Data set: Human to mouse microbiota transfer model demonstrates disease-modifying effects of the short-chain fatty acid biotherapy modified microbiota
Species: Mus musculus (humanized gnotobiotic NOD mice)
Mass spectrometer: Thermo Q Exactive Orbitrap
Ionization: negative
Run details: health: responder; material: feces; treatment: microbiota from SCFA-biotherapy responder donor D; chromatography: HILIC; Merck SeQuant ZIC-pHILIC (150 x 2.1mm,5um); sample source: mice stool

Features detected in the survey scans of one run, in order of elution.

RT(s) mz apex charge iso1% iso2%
684 187.0248 2.9e5 - - -
684 408.1156 2.5e5 - - -
684 241.0715 2.5e5 - - -
684 173.1012 2.5e5 - - -
685 257.0664 6.9e5 - - -
685 282.0290 6.2e5 - - -
685 219.0875 4.3e5 - - -
685 329.2193 3.2e5 - - -
685 234.0982 3.2e5 - - -
685 184.0728 2.8e5 - - -
686 292.1047 2.0e6 - - -
686 278.1243 5.1e5 - - -
686 270.1094 3.8e5 - - -
686 273.1336 3.6e5 - - -
686 330.1318 3.2e5 - - -
686 177.0285 2.5e5 - - -
689 172.0979 2.2e6 - - -
689 172.0616 8.6e5 - - -
689 515.3275 8.1e5 1 22 -
689 389.1728 6.5e5 1 29 -
689 355.1016 2.6e5 - - -
690 327.0718 1.4e6 1 12 -
690 325.1531 3.4e5 - - -
690 239.0676 3.4e5 - - -
690 368.0819 2.7e5 - - -
691 150.0420 4.2e5 - - -
691 236.0235 2.8e5 - - -
692 292.0498 8.5e5 - - -
692 185.0931 4.8e5 - - -
692 222.0704 2.6e5 - - -
692 267.0472 1.2e6 - - -
692 173.0568 6.9e5 - - -
692 741.4953 3.0e5 - - -
693 202.0357 8.0e5 - - -
693 264.0609 6.4e5 - - -
693 121.0294 5.1e5 - - -
694 203.0133 3.4e5 - - -
694 199.0248 2.5e5 - - -
695 514.3244 2.6e6 - - -
695 343.1626 1.6e6 1 18 -
695 193.0717 1.4e6 - - -
695 171.0411 1.1e6 - - -
695 175.0612 1.1e6 - - -
695 146.9660 6.7e5 - - -
695 313.1035 5.6e5 - - -
695 373.1734 5.1e5 - - -
695 170.0571 3.5e5 - - -
695 349.0895 2.5e5 - - -
696 216.1135 2.1e6 - - -
696 225.0645 6.8e5 - - -
696 445.1137 5.6e5 1 26 -
696 411.2032 2.6e5 - - -
697 259.1300 1.9e6 1 14 -
697 740.4932 6.7e5 - - -
697 256.1666 3.8e5 - - -
698 253.0355 1.6e6 1 15 -
698 197.0456 8.8e5 - - -
698 159.0106 6.2e5 - - -
698 365.1425 2.8e5 - - -
699 187.1088 1.0e6 - - -
699 455.1670 2.9e5 - - -
700 128.0351 2.1e6 - - -
700 249.1091 3.1e5 - - -
700 160.0978 2.6e5 - - -
700 414.1403 2.6e5 - - -
700 321.0610 2.6e5 - - -
701 147.0299 1.2e6 - - -
701 129.0193 7.9e5 - - -
701 238.0953 4.2e5 - - -
701 202.1196 3.6e5 - - -
701 301.0513 3.5e5 - - -
701 285.0943 3.2e5 - - -
701 391.1246 2.9e5 - - -
701 209.0456 2.8e5 - - -
703 220.0825 7.1e5 - - -
703 198.0884 4.4e5 - - -
703 167.0350 3.3e5 - - -
703 329.1023 3.2e5 - - -
704 205.0717 2.6e6 1 6 -
704 272.0891 2.3e6 1 10 -
704 267.0723 1.6e6 - - -
704 347.1461 1.1e6 - - -
704 222.0983 7.0e5 - - -
704 172.9913 6.0e5 - - -
704 256.0593 4.3e5 - - -
704 138.0674 3.4e5 - - -
704 345.0980 2.6e5 - - -
704 133.0506 6.7e5 - - -
704 258.0615 4.9e5 - - -
704 259.0391 3.9e5 - - -
705 263.0229 3.0e5 - - -
705 511.1776 3.0e5 - - -
706 153.0392 2.5e6 2 16 -
706 399.1517 3.7e5 - - -
706 178.0438 3.5e5 - - -
706 269.0781 2.7e5 - - -
706 339.1923 2.7e5 - - -
706 533.1289 2.6e5 - - -
707 318.0829 1.5e6 - - -
707 306.1195 5.2e5 - - -
